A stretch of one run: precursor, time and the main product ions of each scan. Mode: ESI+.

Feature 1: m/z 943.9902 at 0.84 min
peakList <- data.frame(masses = c(943.9957, 885.5947, 872.5929, 869.6717, 801.8543, 790.8284, 776.1516, 753.6422, 697.2419, 504.7100, 500.2727, 458.9803, 377.8688, 119.0510),
  heights = c(100, 12, 10, 8, 10, 11, 13, 3, 16, 18, 14, 9, 18, 15))

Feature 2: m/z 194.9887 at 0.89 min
peakList <- data.frame(masses = c(194.9921, 178.9752, 177.9589, 176.9764, 175.9773, 159.9743, 158.9670, 140.9663, 135.0708, 111.0840, 97.0793),
  heights = c(49, 24, 17, 100, 15, 24, 26, 18, 29, 23, 27))

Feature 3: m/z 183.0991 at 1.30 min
peakList <- data.frame(masses = c(183.0991, 177.9805, 174.9670, 167.0686, 165.0925, 163.9635, 159.9705, 155.1053, 148.9765, 143.9994, 141.9966, 141.9614, 131.9743, 125.1637, 125.0613, 123.0451, 97.9711, 84.9606),
  heights = c(100, 7, 7, 7, 10, 8, 29, 8, 9, 9, 9, 17, 10, 12, 8, 8, 9, 8))

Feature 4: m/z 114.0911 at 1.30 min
peakList <- data.frame(masses = c(114.1696, 114.0909, 113.0234),
  heights = c(5, 100, 16))

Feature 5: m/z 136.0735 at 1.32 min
peakList <- data.frame(masses = c(136.0720),
  heights = c(100))

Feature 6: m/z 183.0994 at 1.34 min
peakList <- data.frame(masses = c(183.0988, 177.9855, 167.0713, 165.0849, 161.9729, 160.9683, 159.9692, 148.9863, 143.9923, 142.9951, 141.9602, 131.9758, 125.9873, 113.9622, 99.9453, 95.0863, 95.0475, 90.9456),
  heights = c(100, 5, 5, 5, 6, 4, 16, 5, 7, 10, 5, 15, 6, 5, 5, 5, 6, 7))

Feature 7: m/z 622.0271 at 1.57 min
peakList <- data.frame(masses = c(622.0316, 602.0326, 596.7816, 578.7637, 536.7944, 527.8257, 434.9792, 421.7857, 416.9531, 413.9737, 391.9726, 331.9529, 312.9273, 297.9040, 279.1162, 271.9431, 254.9253, 233.0069),
  heights = c(100, 17, 28, 21, 24, 27, 26, 37, 16, 24, 22, 17, 17, 19, 35, 20, 22, 27))

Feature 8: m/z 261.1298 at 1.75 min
peakList <- data.frame(masses = c(261.1321, 250.9369, 241.0611, 97.9919),
  heights = c(100, 18, 18, 21))

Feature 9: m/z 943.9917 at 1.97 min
peakList <- data.frame(masses = c(943.9921, 928.0316, 831.7560, 788.6230, 742.1722, 664.8044, 610.5109),
  heights = c(100, 21, 15, 14, 21, 14, 17))

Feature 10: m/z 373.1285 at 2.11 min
peakList <- data.frame(masses = c(373.1253, 371.2276, 329.2008, 255.0067, 239.8780, 222.0492, 199.0952, 170.0911),
  heights = c(100, 20, 15, 18, 15, 26, 40, 18))

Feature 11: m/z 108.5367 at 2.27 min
peakList <- data.frame(masses = c(99.5316, 98.5104, 97.5154, 90.9475, 90.5245),
  heights = c(31, 100, 26, 36, 25))

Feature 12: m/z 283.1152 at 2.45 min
peakList <- data.frame(masses = c(283.1170, 281.1328, 281.1094, 265.1423, 265.0126, 248.8969, 247.1344, 233.0829, 210.0868, 189.8647, 182.0468, 168.0560, 153.9714),
  heights = c(100, 9, 11, 11, 15, 11, 9, 12, 9, 14, 15, 14, 7))

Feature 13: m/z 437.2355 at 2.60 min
peakList <- data.frame(masses = c(437.2295, 433.2824, 368.8837, 337.1071, 335.0407, 323.1197, 314.9811, 308.1478, 306.7999, 298.0623, 287.0741, 231.1958, 225.1106, 210.9913, 120.9949),
  heights = c(100, 11, 23, 23, 25, 25, 25, 20, 18, 23, 39, 16, 5, 37, 24))

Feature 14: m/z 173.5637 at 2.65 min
peakList <- data.frame(masses = c(167.9450, 167.0043, 164.9825, 163.9558, 157.0896, 111.0808),
  heights = c(66, 88, 59, 100, 84, 75))

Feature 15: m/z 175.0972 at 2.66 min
peakList <- data.frame(masses = c(175.0997, 158.0883, 157.0883, 156.9748, 131.1238, 128.1129, 127.0355, 123.0804, 122.9347, 95.0882),
  heights = c(100, 17, 36, 27, 32, 15, 32, 20, 9, 21))

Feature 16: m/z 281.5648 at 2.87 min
peakList <- data.frame(masses = c(279.0620, 271.0538, 270.0580, 270.0220, 261.9126, 257.0527, 256.0479, 255.0419, 248.1245, 228.8849, 205.1541, 200.9995, 183.1931, 181.0489, 177.0117, 142.9974, 134.1558, 123.0390),
  heights = c(31, 17, 15, 14, 15, 12, 21, 13, 11, 10, 15, 14, 11, 100, 12, 14, 12, 14))

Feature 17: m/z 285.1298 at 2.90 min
peakList <- data.frame(masses = c(285.1308, 277.0074, 267.1695, 258.9046, 249.1136, 237.0183, 235.0815, 231.0229, 223.1248, 209.9885, 137.0965, 91.0538),
  heights = c(100, 18, 13, 11, 29, 14, 15, 17, 16, 15, 16, 14))

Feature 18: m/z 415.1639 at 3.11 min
peakList <- data.frame(masses = c(415.1666, 413.1931, 404.0145, 397.1827, 355.2016, 330.1126, 321.1718, 281.1764, 263.0795, 249.0888, 245.1194, 245.0701, 228.0665, 227.0572, 192.0775, 191.1403, 191.0412, 183.0452),
  heights = c(81, 21, 22, 19, 18, 26, 19, 23, 97, 21, 21, 100, 18, 41, 32, 21, 18, 24))

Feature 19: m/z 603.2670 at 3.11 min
peakList <- data.frame(masses = c(601.6326, 601.2126, 576.0941, 569.2031, 526.4866, 416.2016, 416.1669, 415.2393, 415.1661, 398.9310, 371.1516, 281.0930, 263.0793, 245.0649, 228.0544, 227.0611, 211.1824, 152.0108),
  heights = c(8, 12, 8, 8, 11, 8, 26, 9, 100, 7, 7, 20, 29, 29, 7, 41, 10, 12))

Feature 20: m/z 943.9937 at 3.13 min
peakList <- data.frame(masses = c(943.9922, 929.3795, 851.2360, 848.6292, 799.1893, 728.8488, 727.2529, 692.0458, 606.1790, 546.6956, 537.6674, 461.9846, 435.5073, 378.7792, 373.2301, 362.1638, 357.1447, 245.9120),
  heights = c(100, 14, 12, 15, 11, 17, 16, 15, 17, 23, 12, 28, 15, 20, 16, 15, 18, 35))

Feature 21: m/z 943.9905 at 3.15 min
peakList <- data.frame(masses = c(943.9897, 922.0355, 902.0087, 802.6381, 725.2508, 718.2529, 656.0684, 560.8337, 522.7097, 518.0940, 498.9861, 458.1486, 445.1475, 418.0479, 416.2014, 387.1656, 313.1071, 181.0406),
  heights = c(100, 11, 13, 9, 10, 9, 9, 8, 13, 9, 14, 9, 8, 15, 12, 12, 11, 19))

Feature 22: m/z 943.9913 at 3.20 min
peakList <- data.frame(masses = c(943.9868, 936.7570, 872.5507, 825.3581, 815.0522, 792.2842, 791.5668, 707.3687, 698.9301, 685.1677, 644.6613, 547.4261, 535.2819, 523.9073, 459.1590, 309.7436, 295.1844, 238.9630),
  heights = c(100, 11, 11, 8, 8, 5, 9, 15, 9, 9, 9, 14, 13, 20, 13, 3, 16, 12))

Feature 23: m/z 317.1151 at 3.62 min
peakList <- data.frame(masses = c(317.1173, 291.0406, 283.1692, 275.0522, 269.1100, 260.0941, 251.0963, 249.0357, 233.9107, 203.9125, 182.9941, 181.0513, 167.0275, 158.9949, 147.0335, 145.0145, 107.0499, 97.0284),
  heights = c(100, 14, 21, 12, 11, 10, 12, 10, 11, 14, 15, 14, 11, 16, 11, 15, 35, 18))

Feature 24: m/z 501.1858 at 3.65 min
peakList <- data.frame(masses = c(498.5954, 479.1214, 467.2219, 454.7965, 450.0650, 444.8247, 443.8382, 442.1548, 441.1559, 376.8828, 340.1896, 329.0862, 308.0258, 286.0463, 261.1113, 252.0301, 177.0518, 85.0783),
  heights = c(17, 24, 17, 18, 17, 15, 25, 32, 100, 19, 21, 15, 19, 18, 21, 15, 23, 19))

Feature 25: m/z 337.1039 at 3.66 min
peakList <- data.frame(masses = c(337.1060, 335.1819, 335.1510, 335.0370, 322.1395, 312.9274, 308.9207, 307.1557, 221.1631, 159.1040, 117.0107),
  heights = c(100, 24, 24, 17, 22, 21, 23, 29, 12, 22, 23))

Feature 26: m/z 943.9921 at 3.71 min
peakList <- data.frame(masses = c(943.9897, 939.5208, 819.2939, 750.5724, 729.8003, 720.2769, 675.7449, 627.5450, 580.6771, 568.2006, 485.1594, 445.3912, 433.0170, 428.0296, 399.1813, 292.9137, 268.9173, 164.0808),
  heights = c(100, 13, 11, 11, 18, 10, 12, 14, 12, 11, 13, 14, 14, 12, 17, 12, 16, 13))

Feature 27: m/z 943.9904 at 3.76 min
peakList <- data.frame(masses = c(943.9971, 900.1143, 862.2646, 853.9866, 826.1205, 791.6073, 770.4921, 603.1577, 581.1912, 577.2323, 575.1911, 532.7471, 460.5049, 419.1565, 335.1212, 272.9362, 251.1234, 163.0215),
  heights = c(100, 15, 13, 19, 17, 14, 18, 17, 16, 14, 16, 16, 28, 23, 15, 18, 16, 18))

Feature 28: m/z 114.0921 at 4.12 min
peakList <- data.frame(masses = c(114.0931, 94.5027),
  heights = c(100, 12))

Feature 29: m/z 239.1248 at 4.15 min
peakList <- data.frame(masses = c(239.1231, 230.0944, 210.1875, 194.1082, 193.0851, 167.0221),
  heights = c(100, 25, 11, 22, 31, 21))

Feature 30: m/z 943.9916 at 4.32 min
peakList <- data.frame(masses = c(943.9922, 908.9957, 825.2841, 809.7057, 588.7283, 559.3253, 549.6419, 520.1719, 518.0847, 494.8220, 489.1988, 471.2026, 463.0507, 427.0413, 419.8004, 419.1519, 331.1154, 329.1542),
  heights = c(100, 12, 12, 13, 9, 10, 14, 10, 10, 12, 11, 11, 12, 12, 12, 10, 11, 10))

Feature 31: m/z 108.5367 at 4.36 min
peakList <- data.frame(masses = c(100.0827, 96.0109, 87.0048),
  heights = c(46, 100, 46))

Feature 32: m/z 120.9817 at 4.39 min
peakList <- data.frame(masses = c(120.9815, 102.9676, 88.0257, 84.9598),
  heights = c(26, 61, 5, 100))

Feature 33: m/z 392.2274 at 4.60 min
peakList <- data.frame(masses = c(392.2295, 376.2060, 372.9107, 367.6798, 336.8549, 316.3894, 312.1459, 278.2188, 277.0773, 263.8307, 262.8871, 224.1674, 199.1012, 193.9976, 181.0594, 114.0652, 113.0600, 101.0213),
  heights = c(15, 3, 4, 5, 4, 7, 4, 3, 6, 5, 5, 4, 4, 4, 5, 14, 100, 4))

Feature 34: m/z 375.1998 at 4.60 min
peakList <- data.frame(masses = c(375.2024, 373.2299, 373.1836, 357.8637, 356.8924, 355.0063, 354.3762, 309.1379, 263.8307, 239.0895, 237.1473, 207.0785, 191.0714, 163.1129, 157.0883, 151.1110, 114.0640, 113.0605),
  heights = c(13, 11, 11, 13, 6, 13, 10, 13, 16, 14, 13, 21, 17, 9, 9, 11, 16, 100))

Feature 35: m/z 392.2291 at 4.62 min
peakList <- data.frame(masses = c(390.3025, 377.2299, 375.2226, 375.1965, 372.2453, 347.1786, 329.1251, 327.1826, 316.8851, 315.1964, 309.1656, 245.0380, 237.0827, 228.1564, 221.0415, 133.0899, 114.0653, 113.0603),
  heights = c(11, 16, 14, 16, 14, 11, 11, 14, 9, 11, 16, 19, 16, 14, 13, 15, 14, 100))

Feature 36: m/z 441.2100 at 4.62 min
peakList <- data.frame(masses = c(441.2078, 439.2842, 439.2443, 435.2199, 435.0745, 407.1381, 382.9137, 380.1480, 358.2552, 357.2006, 356.1813, 355.1823, 355.0960, 338.8311, 329.9132, 212.0830, 203.0629, 114.0908),
  heights = c(100, 8, 12, 12, 7, 8, 9, 7, 13, 10, 6, 9, 15, 12, 14, 9, 6, 15))

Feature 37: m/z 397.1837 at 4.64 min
peakList <- data.frame(masses = c(397.1819, 395.2437, 394.8440, 394.1478, 377.2492, 370.9286, 362.6941, 338.8934, 334.8217, 310.9118, 308.1230, 279.1992, 272.8864, 255.1786, 211.1316, 207.0352, 205.1398, 155.0804),
  heights = c(100, 19, 11, 21, 13, 11, 11, 11, 20, 14, 12, 13, 11, 14, 12, 11, 11, 11))

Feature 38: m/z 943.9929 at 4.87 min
peakList <- data.frame(masses = c(943.9955, 941.3828, 941.3400, 932.6533, 924.8728, 879.0216, 858.8865, 834.6525, 825.8559, 725.9850, 671.2429, 537.3295, 445.2563, 437.6537, 362.1671, 301.0227, 181.0753, 82.9425),
  heights = c(100, 12, 14, 16, 17, 16, 15, 18, 16, 18, 12, 11, 13, 28, 11, 14, 15, 15))

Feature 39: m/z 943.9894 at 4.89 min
peakList <- data.frame(masses = c(943.9930, 878.7742, 871.2987, 869.6594, 853.9159, 819.2083, 793.9896, 715.8476, 647.7498, 614.6955, 588.2791, 560.7345, 517.7540, 513.3408, 477.0262, 471.2113, 408.2723, 329.1578),
  heights = c(100, 10, 9, 9, 9, 9, 9, 11, 11, 11, 16, 9, 11, 8, 11, 8, 10, 9))

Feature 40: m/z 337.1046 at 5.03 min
peakList <- data.frame(masses = c(335.2168, 326.1121, 319.1548, 308.2177, 292.0896, 291.2122, 283.9011, 280.9193, 249.0667, 240.9035, 238.1328, 234.8620, 226.1277, 216.0576, 198.1161, 153.1103, 136.0540, 125.0235),
  heights = c(77, 52, 50, 82, 100, 43, 57, 52, 34, 55, 59, 75, 45, 75, 64, 64, 57, 59))

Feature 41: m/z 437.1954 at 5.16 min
peakList <- data.frame(masses = c(437.1957, 435.0008, 423.2192, 422.2488, 413.1402, 408.1925, 404.8839, 396.3501, 383.0159, 367.8751, 367.3596, 325.2104, 303.1244, 298.9160, 295.1030, 271.8747, 269.1006, 233.0803),
  heights = c(100, 8, 10, 7, 7, 10, 8, 8, 8, 7, 7, 10, 6, 6, 9, 8, 10, 6))

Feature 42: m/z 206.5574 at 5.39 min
peakList <- data.frame(masses = c(204.0543, 198.0176, 197.0120, 195.0443, 185.0845, 178.9982, 143.9944, 105.0337),
  heights = c(20, 21, 23, 34, 37, 57, 19, 100))

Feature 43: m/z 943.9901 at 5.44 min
peakList <- data.frame(masses = c(943.9907, 935.3370, 902.9289, 857.6144, 853.6591, 818.9055, 774.8693, 720.5113, 682.2202, 598.2512, 575.1375, 499.2480, 461.4660, 358.1873, 312.2370, 287.0838, 248.9155, 159.1114),
  heights = c(100, 18, 32, 21, 18, 27, 18, 17, 20, 18, 17, 18, 24, 29, 22, 16, 20, 29))

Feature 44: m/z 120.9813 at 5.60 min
peakList <- data.frame(masses = c(102.9540, 99.5310, 97.0322, 90.5254, 86.2245, 81.5185),
  heights = c(24, 45, 35, 100, 12, 29))

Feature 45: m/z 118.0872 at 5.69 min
peakList <- data.frame(masses = c(118.0859, 115.7175, 100.0270),
  heights = c(100, 5, 18))

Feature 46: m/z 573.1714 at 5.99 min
peakList <- data.frame(masses = c(573.1731, 562.9955, 550.3097, 534.4393, 531.2307, 466.8294, 437.8539, 429.8567, 416.2378, 415.2267, 365.1523, 306.3325, 274.1512, 267.1924, 233.0890, 219.0270, 207.0812, 95.0106),
  heights = c(100, 16, 24, 19, 16, 20, 25, 27, 21, 17, 24, 21, 20, 19, 17, 26, 22, 27))

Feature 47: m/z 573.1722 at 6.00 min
peakList <- data.frame(masses = c(573.1727, 562.5898, 555.7522, 548.8024, 524.0038, 459.8214, 445.7404, 363.3473, 348.8647, 347.0259, 329.2304, 315.1686, 283.2071, 233.0771, 227.1291, 212.0892, 176.1176, 133.0878),
  heights = c(100, 11, 10, 11, 11, 10, 9, 11, 10, 9, 11, 10, 13, 9, 13, 11, 9, 12))

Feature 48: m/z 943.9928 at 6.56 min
peakList <- data.frame(masses = c(943.9848, 942.0729, 738.4758, 696.4469, 669.8297, 623.7535, 607.3405, 597.6667, 583.3139, 409.2180, 380.1517, 367.1769, 337.0993, 263.9048, 251.1828, 231.1651, 171.1160, 117.0903),
  heights = c(100, 28, 28, 31, 20, 25, 22, 21, 21, 27, 23, 27, 26, 22, 30, 29, 34, 31))

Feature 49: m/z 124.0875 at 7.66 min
peakList <- data.frame(masses = c(124.2496, 124.0871, 124.0388, 123.0935),
  heights = c(20, 100, 15, 9))

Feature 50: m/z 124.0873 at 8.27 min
peakList <- data.frame(masses = c(124.1032, 124.0867, 124.0342, 123.0915),
  heights = c(23, 100, 19, 15))

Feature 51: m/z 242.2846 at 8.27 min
peakList <- data.frame(masses = c(242.2844, 90.9800),
  heights = c(100, 21))

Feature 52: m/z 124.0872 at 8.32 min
peakList <- data.frame(masses = c(124.0863, 124.0674, 124.0379, 123.0923),
  heights = c(100, 15, 15, 12))

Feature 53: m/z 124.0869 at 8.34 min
peakList <- data.frame(masses = c(124.0873, 123.0935),
  heights = c(100, 14))

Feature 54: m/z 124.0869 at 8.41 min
peakList <- data.frame(masses = c(124.0883, 124.0231),
  heights = c(100, 22))

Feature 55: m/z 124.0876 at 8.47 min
peakList <- data.frame(masses = c(124.0862, 83.0585),
  heights = c(100, 16))

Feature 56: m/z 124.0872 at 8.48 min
peakList <- data.frame(masses = c(124.0870, 95.0201),
  heights = c(100, 4))

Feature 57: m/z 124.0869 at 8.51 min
peakList <- data.frame(masses = c(124.0883, 101.9681),
  heights = c(100, 15))

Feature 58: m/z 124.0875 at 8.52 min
peakList <- data.frame(masses = c(124.0876, 84.0452),
  heights = c(100, 16))

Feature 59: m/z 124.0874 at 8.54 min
peakList <- data.frame(masses = c(124.0866, 107.0555),
  heights = c(100, 10))

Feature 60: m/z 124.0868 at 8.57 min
peakList <- data.frame(masses = c(124.0870, 105.9518),
  heights = c(100, 13))

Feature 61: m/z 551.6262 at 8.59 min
peakList <- data.frame(masses = c(551.6264, 545.9451, 538.8907, 538.0127, 537.4908, 528.9834, 528.5392, 402.7458, 338.0396, 313.3005, 298.3439, 297.3369, 288.8580, 208.9249, 195.1808, 184.8571, 125.0322, 115.9660),
  heights = c(100, 43, 43, 38, 39, 59, 52, 62, 44, 52, 39, 51, 48, 43, 44, 48, 62, 39))

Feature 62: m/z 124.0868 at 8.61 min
peakList <- data.frame(masses = c(124.0874, 98.7028),
  heights = c(100, 16))

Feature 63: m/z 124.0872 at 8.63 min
peakList <- data.frame(masses = c(124.0876, 93.9594),
  heights = c(100, 13))

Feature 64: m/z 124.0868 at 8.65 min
peakList <- data.frame(masses = c(124.0876, 124.0520, 124.0367, 123.0860),
  heights = c(100, 19, 11, 15))

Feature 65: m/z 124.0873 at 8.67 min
peakList <- data.frame(masses = c(124.1320, 124.1153, 124.0877, 124.0477, 123.1135, 123.0917),
  heights = c(3, 8, 100, 10, 13, 10))

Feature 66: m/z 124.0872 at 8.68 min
peakList <- data.frame(masses = c(124.0874, 114.0928),
  heights = c(100, 6))

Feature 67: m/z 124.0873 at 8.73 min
peakList <- data.frame(masses = c(124.0876, 102.0949),
  heights = c(100, 18))

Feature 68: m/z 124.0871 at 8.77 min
peakList <- data.frame(masses = c(124.0867, 124.0433, 124.0189, 123.0955),
  heights = c(100, 11, 9, 14))

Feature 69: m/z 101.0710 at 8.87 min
peakList <- data.frame(masses = c(101.0690, 78.9313),
  heights = c(100, 31))

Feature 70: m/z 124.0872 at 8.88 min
peakList <- data.frame(masses = c(124.1409, 124.0871, 124.0397, 123.0867),
  heights = c(13, 100, 22, 18))

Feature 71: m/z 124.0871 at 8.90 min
peakList <- data.frame(masses = c(124.1166, 124.0869, 124.0375, 123.9652, 123.8927, 123.0927),
  heights = c(14, 100, 19, 8, 6, 25))

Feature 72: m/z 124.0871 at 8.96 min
peakList <- data.frame(masses = c(124.1186, 124.0866, 123.9943, 123.0889),
  heights = c(10, 100, 6, 16))

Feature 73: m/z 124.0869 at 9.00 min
peakList <- data.frame(masses = c(124.0882, 124.0371, 123.0933, 123.0691),
  heights = c(100, 14, 22, 7))

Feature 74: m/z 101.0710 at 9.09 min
peakList <- data.frame(masses = c(101.0721, 101.0394),
  heights = c(100, 18))

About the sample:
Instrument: maXis
Run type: blank
Method: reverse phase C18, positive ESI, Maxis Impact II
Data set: Lululemon clothes study
